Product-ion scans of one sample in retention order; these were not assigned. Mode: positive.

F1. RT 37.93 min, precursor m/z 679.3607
284.8514   14%
382.9799   8%
395.3550   9%
408.7041   8%
412.2908   8%
423.1987   8%
443.4547   8%
476.4403   7%
505.6871   10%
550.4761   9%
559.2993   10%
568.3687   9%
578.2168   11%
581.4162   15%
585.7073   11%
591.5499   9%
593.3811   11%
594.1104   9%
619.5200   18%
620.5053   24%
621.4374   23%
623.3683   16%
635.4771   11%
639.3459   10%
643.5527   7%
654.1246   9%
661.5242   100%
662.4954   47%

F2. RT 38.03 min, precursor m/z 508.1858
237.0083   34%
311.0252   3%
314.3355   28%
453.1312   3%
459.1428   100%
489.4619   3%
490.4498   4%
491.4297   5%

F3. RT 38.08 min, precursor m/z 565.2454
241.1916   4%
271.2207   8%
279.0216   5%
335.1452   15%
453.1530   7%
509.1951   100%
546.4214   4%
547.4038   11%
548.3654   3%

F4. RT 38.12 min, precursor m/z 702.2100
207.0751   6%
222.9503   26%
281.0295   22%
297.0660   19%
355.0465   40%
364.2617   8%
371.0874   54%
429.2197   77%
445.0861   100%
446.2680   5%
463.1394   9%
474.2553   5%
484.2102   14%
503.3206   7%
519.2007   17%
561.4822   5%
589.5574   4%
616.7800   8%
617.7070   5%
642.0302   10%
645.1802   7%
651.0504   10%
666.2561   8%
667.3014   81%
676.6699   8%
683.6833   17%
684.7480   31%
685.5572   22%

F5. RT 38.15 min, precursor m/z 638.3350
393.0864   10%
394.0881   7%
525.1786   12%
526.1830   34%
581.2405   14%
582.2446   100%

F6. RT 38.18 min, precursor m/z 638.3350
581.3847   15%
582.2478   100%
620.6082   5%
621.4100   14%

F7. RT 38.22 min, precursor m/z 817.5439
219.0820   10%
576.2669   90%
632.2832   100%
632.9088   3%
688.3168   20%

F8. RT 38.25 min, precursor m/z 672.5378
138.1109   4%
475.4632   56%
476.5737   4%
500.4368   4%
501.4730   9%
518.5224   4%
560.4922   100%
561.4771   5%
597.5801   3%
612.6353   27%
613.5746   7%
657.7001   3%

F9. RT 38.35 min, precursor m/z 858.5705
184.0247   26%
208.1369   15%
516.9577   15%
598.5867   21%
653.0170   13%
659.5709   48%
672.9481   16%
673.6970   83%
739.6359   22%
744.8365   14%
757.6513   12%
771.6146   100%
772.7232   13%
773.4949   49%
774.4999   23%
776.4241   16%
798.6591   17%
800.7090   33%
811.6764   14%
814.2453   22%
815.2582   18%
826.8026   13%
828.2656   15%
832.2630   22%
836.0254   13%
836.7239   27%
840.7490   81%
841.6972   28%

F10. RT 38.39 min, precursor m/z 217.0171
111.1343   11%
115.1174   10%
129.1359   7%
147.0999   9%
155.0941   65%
157.0534   100%
157.9700   11%
161.0043   6%
173.1343   60%
175.1646   15%
175.9658   15%
189.2264   11%
199.1060   58%

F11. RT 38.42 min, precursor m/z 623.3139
147.1166   6%
184.0731   74%
185.0769   10%
215.1424   4%
216.1463   4%
223.0514   5%
224.0554   5%
244.9984   5%
271.2054   7%
272.2089   9%
273.2116   6%
279.1141   6%
280.1184   7%
281.1202   3%
335.1764   6%
336.1782   6%
337.1832   5%
377.0903   3%
378.0927   4%
433.1531   28%
434.1563   42%
435.1580   10%
454.1264   5%
455.1270   6%
510.1863   7%
511.1908   17%
567.2565   3%
623.3154   100%

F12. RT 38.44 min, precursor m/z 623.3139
184.0218   21%
185.0705   5%
241.1924   4%
242.1653   5%
271.3136   7%
272.1930   9%
273.3169   8%
281.1448   4%
335.2411   6%
336.2896   10%
337.2514   12%
433.2852   5%
434.1978   11%
435.1868   6%
454.2257   4%
455.2952   4%
509.3000   6%
510.2359   20%
511.2243   35%
563.1694   5%
564.3361   3%
565.4581   9%
566.3154   21%
567.3172   100%
604.6068   3%
605.5551   7%
606.5651   5%

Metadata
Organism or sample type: Homo sapiens
Instrument: LTQ Orbitrap Velos
Sample: method: lipidomics, positive mode; treatment: icMERS-CoV infection; material: Calu-3 2B4 cells; time: 12 hours
Dataset: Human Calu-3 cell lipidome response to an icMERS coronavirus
